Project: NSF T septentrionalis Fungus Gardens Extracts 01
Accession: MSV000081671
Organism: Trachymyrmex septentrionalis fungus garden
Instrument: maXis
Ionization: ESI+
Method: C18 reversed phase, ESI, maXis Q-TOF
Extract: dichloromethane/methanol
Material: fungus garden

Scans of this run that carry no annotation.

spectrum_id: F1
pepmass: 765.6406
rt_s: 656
236.145, 11
237.155, 3
278.143, 3
279.144, 3
322.130, 4
368.207, 3
467.368, 5
468.383, 6
480.372, 8
481.371, 7
482.367, 3
484.379, 3
489.357, 4
491.368, 8
492.381, 5
498.374, 35
499.380, 40
500.388, 23
501.395, 5
502.408, 9
576.503, 3
597.473, 3
734.603, 8
735.594, 5
761.610, 82
762.620, 100
763.624, 52
765.642, 17
END

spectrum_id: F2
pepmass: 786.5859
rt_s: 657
184.074, 44
185.076, 5
279.084, 4
319.266, 3
336.151, 3
351.210, 4
369.224, 4
415.278, 4
503.368, 4
505.404, 3
535.130, 3
658.552, 3
672.441, 4
674.459, 12
675.471, 3
695.522, 16
696.522, 20
697.534, 10
698.528, 5
699.545, 3
709.564, 3
710.552, 3
739.457, 3
764.631, 3
782.581, 6
783.584, 6
784.577, 15
786.585, 100
END

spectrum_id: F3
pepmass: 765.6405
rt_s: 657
236.150, 12
237.157, 4
322.128, 9
467.371, 7
474.382, 5
480.369, 12
481.373, 11
482.376, 9
491.370, 10
496.368, 3
498.379, 28
499.379, 44
500.390, 33
501.397, 9
502.403, 6
503.413, 4
513.364, 4
575.501, 13
599.514, 6
674.565, 4
734.593, 16
735.590, 5
750.583, 6
761.615, 60
762.616, 100
763.518, 4
763.623, 58
765.638, 16
END

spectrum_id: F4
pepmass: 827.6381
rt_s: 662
175.131, 6
211.142, 5
253.147, 8
258.196, 6
267.198, 6
287.186, 9
395.208, 6
399.210, 6
477.349, 7
550.399, 8
571.396, 6
577.507, 7
585.555, 5
601.503, 7
606.396, 6
648.574, 6
671.524, 16
699.508, 7
731.631, 8
758.588, 13
759.594, 18
769.601, 9
770.597, 11
823.591, 6
823.646, 14
824.633, 7
825.625, 35
827.631, 100
END

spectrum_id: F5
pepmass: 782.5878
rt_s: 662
184.074, 100
185.072, 5
246.149, 6
290.136, 33
318.133, 11
334.124, 11
336.146, 22
337.149, 5
338.145, 5
415.280, 6
504.410, 5
597.483, 14
674.454, 5
695.517, 92
696.518, 29
697.528, 23
698.528, 6
708.555, 6
709.564, 11
721.476, 7
722.481, 6
762.626, 8
764.635, 6
765.640, 9
778.617, 5
780.543, 12
780.622, 6
782.592, 42
END

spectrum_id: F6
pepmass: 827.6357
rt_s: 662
253.139, 15
339.300, 4
343.980, 5
400.324, 5
431.317, 6
460.326, 7
463.217, 4
511.333, 4
547.396, 10
565.438, 4
572.401, 5
575.502, 4
581.359, 5
601.531, 5
641.577, 5
671.520, 6
705.516, 5
708.578, 4
714.401, 4
758.592, 9
760.584, 6
764.502, 5
766.552, 4
823.651, 9
824.632, 5
825.625, 16
825.765, 5
827.636, 100
END

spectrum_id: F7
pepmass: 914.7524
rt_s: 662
275.205, 6
277.223, 6
293.209, 21
334.205, 7
356.086, 5
459.375, 6
517.397, 7
602.505, 5
603.530, 7
604.531, 10
605.485, 5
606.566, 7
613.479, 8
613.856, 6
631.495, 19
632.501, 6
635.461, 9
653.467, 10
656.492, 5
720.697, 5
756.455, 5
875.335, 6
909.715, 5
910.715, 57
911.614, 6
911.730, 100
912.737, 82
914.746, 16
END

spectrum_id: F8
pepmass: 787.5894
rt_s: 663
184.072, 33
193.119, 5
263.242, 5
277.223, 5
308.159, 5
445.288, 4
491.374, 8
493.385, 5
531.414, 5
647.856, 5
650.445, 5
674.456, 14
675.471, 4
685.488, 4
695.522, 5
696.526, 30
697.526, 11
698.538, 8
698.572, 7
699.545, 6
709.547, 9
731.559, 6
741.447, 5
783.572, 11
784.584, 25
784.689, 5
785.564, 39
787.587, 100
END

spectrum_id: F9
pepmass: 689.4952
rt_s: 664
177.049, 2
193.203, 2
194.096, 1
195.068, 4
222.052, 2
223.070, 2
240.077, 2
241.071, 10
242.076, 1
243.067, 1
259.079, 2
263.233, 1
351.191, 1
387.020, 2
465.251, 6
503.303, 2
559.364, 2
571.496, 1
575.506, 5
576.517, 4
577.374, 25
578.375, 4
579.390, 8
580.396, 1
686.429, 3
687.573, 2
687.653, 2
689.496, 100
END

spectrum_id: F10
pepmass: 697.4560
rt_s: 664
261.191, 9
266.990, 6
279.194, 8
297.279, 7
311.301, 8
319.264, 8
325.218, 7
338.268, 9
360.291, 7
408.453, 8
416.362, 6
435.342, 9
549.401, 9
575.496, 25
576.515, 12
577.508, 21
580.494, 6
597.489, 23
598.487, 9
599.482, 7
639.497, 100
640.496, 36
640.785, 7
641.495, 19
683.418, 9
694.602, 8
694.702, 7
695.532, 8
END

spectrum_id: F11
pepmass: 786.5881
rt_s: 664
184.075, 75
210.150, 7
221.055, 8
257.106, 7
279.081, 9
291.146, 10
305.109, 7
351.220, 8
438.276, 7
475.303, 9
493.395, 9
613.465, 11
672.445, 12
678.460, 9
695.522, 15
696.524, 23
697.537, 15
697.575, 11
698.536, 13
699.549, 9
734.586, 7
750.571, 8
764.624, 9
782.592, 14
783.578, 12
784.569, 55
784.640, 14
786.583, 100
END

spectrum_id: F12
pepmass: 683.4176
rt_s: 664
193.044, 3
197.084, 5
221.048, 17
222.049, 2
223.060, 4
224.203, 2
239.056, 15
241.070, 4
243.069, 3
252.269, 3
257.071, 3
295.110, 2
299.233, 2
392.370, 4
495.263, 4
552.311, 2
553.368, 3
585.510, 2
613.478, 12
614.484, 7
615.498, 5
651.494, 2
663.440, 3
664.486, 2
680.516, 3
681.360, 2
681.447, 2
683.419, 100
END

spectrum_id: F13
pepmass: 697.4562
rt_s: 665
176.092, 10
240.243, 9
243.172, 10
243.209, 8
314.275, 8
316.222, 9
341.279, 9
349.295, 8
363.172, 8
364.283, 18
365.293, 10
393.409, 8
412.372, 9
432.330, 15
433.334, 13
464.313, 11
469.347, 10
575.506, 50
576.500, 18
577.518, 11
597.477, 41
598.491, 34
639.497, 100
640.509, 41
641.501, 9
658.411, 16
694.548, 15
694.627, 10
END

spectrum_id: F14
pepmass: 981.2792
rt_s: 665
207.029, 13
221.082, 27
225.042, 35
239.095, 46
241.088, 9
281.050, 20
295.100, 10
299.060, 100
300.058, 44
301.056, 17
355.069, 84
356.075, 30
357.067, 22
359.030, 42
360.028, 22
361.023, 15
373.081, 16
415.039, 31
416.039, 22
418.995, 9
429.090, 65
430.089, 33
431.087, 14
475.006, 10
477.010, 11
503.104, 17
504.103, 16
505.109, 13
END

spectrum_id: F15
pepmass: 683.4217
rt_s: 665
193.047, 2
195.067, 3
197.046, 3
199.025, 3
221.046, 11
239.057, 24
241.071, 2
245.228, 2
299.915, 3
308.255, 2
313.274, 3
318.197, 2
368.273, 2
385.205, 3
429.085, 3
551.324, 6
552.350, 4
608.396, 5
613.476, 25
613.541, 4
614.484, 8
663.281, 3
663.449, 3
664.451, 2
666.601, 2
680.671, 3
681.508, 3
683.418, 100
END

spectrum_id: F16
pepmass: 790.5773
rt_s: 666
217.202, 8
297.137, 6
323.163, 7
328.181, 6
415.227, 6
445.268, 8
477.396, 15
491.400, 7
493.383, 7
533.413, 14
548.433, 6
555.264, 5
575.385, 6
575.499, 5
577.545, 7
603.529, 6
613.474, 10
639.493, 8
643.477, 6
705.462, 7
716.505, 5
735.512, 8
786.492, 7
786.597, 8
786.632, 8
787.732, 6
788.641, 10
790.579, 100
END

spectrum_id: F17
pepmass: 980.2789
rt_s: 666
207.026, 14
221.085, 22
225.041, 28
239.091, 35
240.093, 14
281.051, 11
282.052, 12
285.007, 18
299.061, 62
300.064, 25
301.056, 19
341.017, 29
355.068, 100
356.067, 38
357.069, 18
359.030, 61
360.031, 24
373.078, 16
415.033, 16
416.034, 16
417.036, 14
429.088, 85
430.088, 16
431.092, 15
431.223, 12
475.008, 11
503.112, 21
504.107, 11
END

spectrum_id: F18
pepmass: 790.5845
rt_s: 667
184.072, 8
237.081, 4
262.226, 5
297.196, 6
341.248, 5
455.386, 5
477.382, 4
498.377, 4
501.394, 4
507.372, 4
514.029, 4
533.423, 7
548.373, 7
576.509, 6
601.406, 4
603.536, 6
633.444, 6
639.499, 7
658.460, 5
663.518, 4
678.441, 9
699.541, 8
757.631, 10
786.565, 9
787.600, 5
787.713, 5
787.768, 6
790.585, 100
END

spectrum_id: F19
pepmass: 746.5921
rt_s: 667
218.093, 9
231.121, 8
236.150, 11
255.157, 7
312.147, 6
335.166, 7
433.301, 6
468.370, 6
474.373, 8
480.365, 8
484.364, 37
486.384, 9
487.352, 7
488.397, 10
498.376, 6
535.364, 7
583.415, 6
603.539, 11
614.491, 6
636.947, 7
689.245, 6
695.560, 6
700.591, 10
710.659, 7
743.615, 11
744.594, 29
744.846, 9
746.596, 100
END

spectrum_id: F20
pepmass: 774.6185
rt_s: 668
195.122, 7
356.078, 9
359.019, 10
375.246, 6
382.311, 7
498.375, 13
502.413, 8
513.393, 7
514.376, 6
531.406, 10
605.543, 7
639.506, 19
640.492, 7
651.419, 7
657.549, 6
665.469, 6
687.515, 15
688.529, 9
691.179, 6
691.488, 9
720.747, 7
739.423, 7
741.277, 7
741.440, 6
771.725, 7
772.532, 7
772.602, 18
774.619, 100
END

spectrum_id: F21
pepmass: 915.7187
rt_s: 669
248.245, 7
282.222, 7
294.238, 7
306.285, 8
314.277, 7
381.202, 8
493.396, 7
539.426, 10
597.470, 9
603.530, 14
604.535, 15
613.483, 11
615.482, 11
629.473, 7
629.514, 7
631.488, 23
632.500, 26
656.490, 11
657.511, 7
703.479, 7
780.554, 8
782.636, 6
823.633, 8
911.729, 86
912.732, 100
912.973, 7
913.736, 28
915.719, 88
END

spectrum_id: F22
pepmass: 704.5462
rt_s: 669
188.107, 13
190.126, 11
237.146, 8
245.114, 22
281.139, 17
281.209, 10
286.143, 68
287.154, 8
304.154, 41
305.159, 16
322.166, 50
324.182, 9
350.160, 56
355.074, 10
368.168, 11
384.334, 9
434.288, 100
435.296, 27
446.348, 22
462.291, 40
463.289, 17
480.296, 15
575.496, 17
592.425, 8
639.498, 72
640.503, 16
702.666, 10
704.539, 28
END

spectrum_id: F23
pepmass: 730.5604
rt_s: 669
196.016, 9
236.153, 29
258.002, 9
283.177, 10
303.252, 9
313.273, 11
433.300, 10
464.269, 8
470.343, 48
471.345, 8
472.359, 56
474.382, 39
480.372, 14
496.359, 22
498.371, 26
600.495, 11
613.335, 10
613.477, 19
614.477, 11
621.478, 10
621.506, 9
645.498, 10
712.573, 9
727.492, 12
727.546, 13
728.519, 12
728.693, 10
730.557, 100
END

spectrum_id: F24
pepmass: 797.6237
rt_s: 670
207.072, 6
221.119, 6
295.133, 5
298.141, 6
339.157, 7
353.206, 5
367.174, 5
368.356, 7
437.490, 6
468.265, 5
477.387, 5
502.408, 6
518.383, 6
541.383, 11
542.388, 6
573.224, 6
639.486, 7
686.473, 5
710.489, 6
734.607, 5
741.512, 5
743.462, 6
778.627, 5
779.640, 5
783.622, 5
793.764, 9
795.612, 31
797.629, 100
END

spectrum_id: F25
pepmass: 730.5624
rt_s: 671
236.149, 20
313.265, 14
319.038, 8
378.303, 9
415.227, 8
455.369, 7
456.370, 17
470.345, 50
471.358, 17
472.369, 47
474.384, 22
496.360, 20
497.367, 11
498.382, 40
599.508, 13
613.473, 12
614.494, 8
615.487, 11
621.498, 10
644.528, 7
645.494, 10
671.592, 7
726.801, 7
727.674, 11
728.593, 11
728.679, 10
728.723, 8
730.565, 100
END

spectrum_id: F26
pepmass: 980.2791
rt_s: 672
221.085, 19
222.084, 7
225.043, 23
239.094, 53
281.052, 21
282.050, 7
295.096, 13
299.059, 69
300.060, 20
301.062, 11
313.113, 9
341.020, 27
355.070, 100
356.069, 15
357.066, 13
359.026, 47
360.027, 15
361.023, 8
415.033, 31
416.037, 21
420.004, 7
429.092, 32
430.087, 24
431.083, 15
503.102, 30
504.105, 18
505.100, 8
976.709, 8
END

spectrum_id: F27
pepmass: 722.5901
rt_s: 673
195.096, 6
223.120, 6
233.177, 6
296.153, 7
313.267, 5
327.220, 7
328.165, 5
363.195, 6
364.282, 6
389.191, 7
439.186, 6
456.337, 6
457.238, 10
460.360, 41
461.366, 13
461.412, 7
474.296, 6
474.390, 8
475.388, 9
484.375, 19
595.347, 9
595.466, 7
601.513, 5
603.534, 6
673.625, 7
720.452, 7
720.532, 6
722.593, 100
END

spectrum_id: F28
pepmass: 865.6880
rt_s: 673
202.158, 10
268.189, 12
285.181, 11
317.207, 20
351.263, 12
445.281, 10
469.291, 11
511.428, 10
524.365, 10
537.288, 11
538.380, 11
550.493, 15
565.302, 9
576.500, 13
580.373, 11
598.456, 10
611.461, 14
639.501, 15
641.506, 24
746.477, 17
747.516, 10
798.629, 14
800.616, 11
801.609, 13
802.533, 14
862.707, 11
863.627, 14
865.688, 100
END

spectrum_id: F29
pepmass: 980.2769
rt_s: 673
221.083, 20
225.045, 37
226.055, 8
239.096, 40
240.103, 10
241.090, 16
281.050, 26
295.104, 12
299.062, 79
300.059, 17
301.056, 17
341.017, 12
355.069, 100
356.066, 17
357.068, 22
359.027, 44
360.026, 9
415.039, 19
416.034, 7
429.085, 75
430.093, 18
431.087, 8
447.103, 7
475.010, 9
503.105, 26
505.103, 11
909.722, 12
910.706, 8
END

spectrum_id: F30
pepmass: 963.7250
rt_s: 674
265.254, 17
305.254, 7
339.267, 7
365.234, 8
367.239, 11
472.151, 7
477.366, 7
488.276, 7
491.379, 26
505.347, 9
545.427, 7
680.500, 7
683.480, 8
756.575, 9
769.614, 8
795.580, 7
821.615, 12
845.608, 7
895.724, 12
905.679, 8
907.717, 8
909.720, 26
910.734, 13
959.655, 8
959.751, 8
960.725, 7
961.699, 22
963.726, 100
END

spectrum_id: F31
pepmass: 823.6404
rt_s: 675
278.102, 10
279.211, 8
303.282, 7
417.303, 8
467.292, 10
504.431, 10
508.359, 9
539.391, 10
541.372, 21
545.424, 8
549.414, 18
550.420, 11
574.896, 9
575.511, 22
601.505, 11
602.517, 7
623.485, 10
623.514, 11
626.527, 10
640.503, 7
744.860, 8
758.580, 14
769.415, 7
820.696, 12
821.049, 13
821.616, 9
821.668, 12
823.646, 100
END

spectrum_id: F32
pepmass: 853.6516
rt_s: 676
179.090, 9
223.097, 8
263.107, 8
267.217, 8
299.073, 7
359.035, 8
363.194, 9
423.292, 6
511.366, 6
552.428, 7
568.435, 7
571.400, 10
573.408, 13
574.414, 6
602.514, 6
625.534, 6
737.471, 8
767.947, 7
782.573, 8
793.718, 10
797.628, 8
807.998, 8
808.094, 8
849.760, 9
850.762, 23
851.714, 7
851.773, 17
853.650, 100
END

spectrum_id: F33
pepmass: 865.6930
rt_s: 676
234.146, 11
235.155, 12
293.196, 12
362.347, 17
404.364, 14
454.253, 11
475.366, 11
483.409, 15
499.374, 12
553.419, 16
554.003, 11
573.487, 17
575.410, 11
595.438, 12
605.573, 12
720.526, 16
743.459, 13
797.617, 18
797.850, 11
798.648, 11
799.081, 13
799.596, 13
800.685, 21
807.576, 14
862.179, 15
862.682, 21
863.586, 20
865.686, 100
END

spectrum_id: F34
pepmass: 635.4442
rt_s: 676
243.132, 9
255.097, 13
299.246, 13
308.289, 11
421.959, 16
497.275, 16
525.382, 5
538.513, 8
588.532, 7
612.555, 8
620.420, 18
621.450, 15
632.425, 9
632.505, 9
632.614, 13
633.424, 12
633.540, 13
635.444, 100
END

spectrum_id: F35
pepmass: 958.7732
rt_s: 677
245.227, 14
271.130, 11
275.190, 12
359.225, 15
427.406, 13
491.377, 100
492.375, 28
518.349, 12
529.395, 38
530.394, 23
561.403, 11
599.507, 57
600.512, 39
629.477, 25
638.586, 12
663.522, 15
681.472, 14
753.603, 11
760.543, 12
770.616, 25
898.641, 14
901.722, 18
954.713, 13
954.779, 16
955.692, 21
955.754, 16
956.714, 18
956.783, 13
END

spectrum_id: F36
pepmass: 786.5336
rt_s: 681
184.074, 21
184.104, 5
233.173, 3
305.287, 4
439.205, 5
440.215, 5
495.265, 43
496.268, 16
551.329, 100
551.452, 5
551.473, 5
552.329, 35
553.333, 13
607.390, 96
608.393, 34
609.387, 10
663.450, 32
664.455, 23
695.527, 14
696.524, 10
697.540, 7
699.543, 4
710.555, 3
764.573, 4
783.563, 4
783.605, 7
784.587, 5
784.774, 4
END

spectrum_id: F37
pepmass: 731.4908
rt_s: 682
236.153, 32
237.151, 8
238.771, 6
456.372, 11
470.366, 7
471.362, 16
472.373, 16
474.383, 25
480.366, 18
495.271, 21
496.359, 17
498.368, 7
551.325, 14
552.330, 10
607.397, 12
621.481, 17
643.523, 7
647.410, 7
648.449, 6
649.425, 8
664.450, 7
686.441, 99
687.444, 100
688.442, 39
692.417, 7
720.383, 9
721.407, 20
722.400, 12
END

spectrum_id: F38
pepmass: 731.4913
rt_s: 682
170.996, 5
236.151, 9
440.201, 6
454.363, 5
456.373, 8
470.350, 18
471.350, 11
472.360, 19
473.369, 5
474.380, 41
496.376, 10
498.375, 14
545.372, 5
551.330, 51
552.326, 6
607.390, 24
609.415, 6
647.428, 17
663.457, 12
664.447, 9
685.437, 12
686.439, 100
687.440, 95
688.441, 16
689.440, 6
692.943, 5
720.377, 8
722.414, 5
END

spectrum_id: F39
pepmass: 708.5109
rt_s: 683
235.166, 6
236.145, 12
395.266, 8
428.330, 6
446.350, 33
470.346, 7
472.350, 10
474.377, 21
475.392, 10
495.266, 51
496.267, 31
498.374, 8
499.394, 7
500.399, 8
501.410, 5
551.326, 100
552.322, 53
597.491, 8
607.391, 79
608.391, 50
609.416, 8
647.425, 10
663.462, 28
664.465, 23
687.438, 24
687.509, 6
691.385, 6
705.489, 9
END

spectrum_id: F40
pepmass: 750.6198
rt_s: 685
338.354, 4
470.333, 4
474.373, 16
475.377, 4
484.360, 6
488.404, 6
489.391, 7
495.269, 5
496.361, 8
498.387, 4
499.371, 8
551.333, 4
552.117, 4
665.477, 5
667.493, 4
732.588, 6
734.595, 57
735.590, 17
736.594, 5
741.752, 4
746.583, 9
747.472, 5
747.594, 17
747.747, 4
748.606, 28
748.666, 5
748.789, 8
750.616, 100
END

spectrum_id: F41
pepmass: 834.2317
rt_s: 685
173.078, 19
221.092, 10
225.036, 12
239.094, 23
240.096, 10
281.048, 15
283.051, 12
285.012, 10
296.113, 8
297.077, 11
299.062, 38
344.963, 8
355.069, 100
356.068, 28
357.068, 33
359.026, 19
360.026, 10
371.105, 14
375.078, 8
400.984, 10
415.032, 19
418.994, 8
429.090, 38
506.387, 8
561.455, 23
830.693, 13
831.693, 13
832.607, 10
END

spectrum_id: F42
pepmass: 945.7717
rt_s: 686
206.138, 6
241.198, 6
253.072, 5
269.175, 5
277.217, 6
293.208, 4
333.237, 5
392.187, 5
415.318, 5
420.208, 6
531.398, 5
618.523, 5
619.506, 5
630.525, 5
662.507, 5
669.343, 5
686.509, 5
691.485, 4
759.608, 7
797.562, 6
820.619, 7
859.608, 4
859.658, 4
906.671, 5
941.745, 49
942.734, 28
943.742, 39
945.771, 100
END

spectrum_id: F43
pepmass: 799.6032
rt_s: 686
195.005, 14
223.091, 30
316.108, 9
363.296, 9
432.147, 9
465.244, 10
515.387, 13
516.390, 8
544.368, 11
545.459, 10
577.530, 8
597.492, 28
607.405, 15
619.473, 47
648.475, 12
685.442, 16
713.519, 13
714.542, 9
731.568, 8
736.543, 9
743.467, 19
744.456, 20
755.363, 10
795.613, 12
796.604, 13
796.823, 9
797.775, 9
799.600, 100
END

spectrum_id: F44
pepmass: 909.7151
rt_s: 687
221.084, 10
222.083, 6
299.059, 8
333.204, 6
334.209, 4
341.017, 4
342.020, 4
355.069, 15
356.069, 7
357.058, 5
359.029, 12
359.062, 4
360.025, 6
369.126, 4
415.037, 7
429.091, 11
430.091, 12
431.083, 11
653.482, 8
654.475, 4
782.585, 6
783.605, 5
891.704, 4
905.664, 15
906.645, 9
907.628, 4
907.707, 5
909.716, 100
END

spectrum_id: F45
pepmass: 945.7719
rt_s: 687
237.110, 7
332.239, 8
418.999, 5
420.221, 6
425.405, 5
552.506, 5
611.479, 7
625.508, 6
629.462, 7
644.256, 7
662.506, 5
669.463, 7
689.546, 6
694.455, 5
782.568, 7
783.596, 6
799.628, 5
819.626, 5
827.577, 6
885.691, 6
885.774, 6
899.661, 6
912.717, 6
941.742, 43
942.736, 47
943.667, 10
943.751, 53
945.768, 100
END

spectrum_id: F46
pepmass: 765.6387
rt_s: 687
236.147, 13
237.153, 9
474.377, 7
480.374, 9
481.367, 9
482.391, 4
498.380, 36
499.388, 29
500.389, 20
501.399, 7
502.413, 17
502.463, 3
503.406, 3
575.503, 2
577.530, 2
645.551, 3
675.549, 3
734.599, 7
735.606, 2
760.604, 4
761.613, 61
762.501, 2
762.617, 100
763.623, 58
765.645, 15
END

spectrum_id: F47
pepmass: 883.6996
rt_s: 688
179.137, 15
183.110, 13
193.128, 13
217.097, 19
221.110, 14
292.925, 14
316.201, 13
481.361, 13
502.338, 13
520.334, 14
575.495, 21
599.506, 16
601.770, 20
627.447, 17
646.494, 13
671.509, 24
679.458, 14
724.567, 13
760.615, 22
823.639, 24
825.640, 14
867.681, 14
869.816, 14
872.781, 23
881.512, 14
881.627, 20
881.696, 18
883.690, 100
END

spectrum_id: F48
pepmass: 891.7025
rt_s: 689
179.042, 16
254.018, 14
307.120, 16
317.207, 28
321.279, 14
335.222, 15
356.068, 14
369.310, 19
460.268, 23
495.423, 20
527.432, 16
575.518, 14
608.972, 14
609.261, 19
613.478, 14
637.486, 23
672.523, 13
732.550, 14
739.446, 16
758.589, 23
780.535, 14
817.611, 16
839.676, 17
854.646, 15
867.898, 14
888.525, 13
889.677, 45
891.703, 100
END

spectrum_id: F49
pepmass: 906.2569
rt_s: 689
221.085, 13
225.039, 21
226.046, 14
239.093, 50
293.209, 18
299.062, 51
333.197, 12
344.141, 13
355.070, 95
356.070, 38
357.061, 25
359.026, 87
416.045, 14
417.045, 14
429.086, 100
430.097, 50
431.088, 50
490.048, 13
538.256, 14
625.260, 38
626.263, 24
736.614, 14
885.541, 16
901.805, 14
903.589, 32
903.646, 26
904.561, 18
904.606, 41
END

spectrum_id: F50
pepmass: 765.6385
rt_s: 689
236.154, 4
237.151, 5
238.147, 3
480.371, 4
481.371, 12
482.375, 9
498.379, 20
499.381, 41
500.386, 25
501.392, 7
502.407, 11
503.407, 6
674.531, 3
734.581, 7
735.591, 7
761.612, 63
762.504, 2
762.617, 100
763.624, 53
765.638, 19
END

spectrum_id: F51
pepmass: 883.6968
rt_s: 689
213.163, 11
215.119, 9
219.137, 8
223.132, 10
262.140, 10
295.224, 8
313.163, 8
325.093, 10
351.243, 10
387.335, 8
442.177, 9
549.406, 9
549.494, 10
613.475, 9
625.514, 12
627.454, 16
681.507, 8
710.492, 10
718.442, 9
738.623, 10
758.607, 10
759.595, 13
760.607, 8
822.630, 8
852.697, 8
880.662, 14
881.689, 28
883.696, 100
END
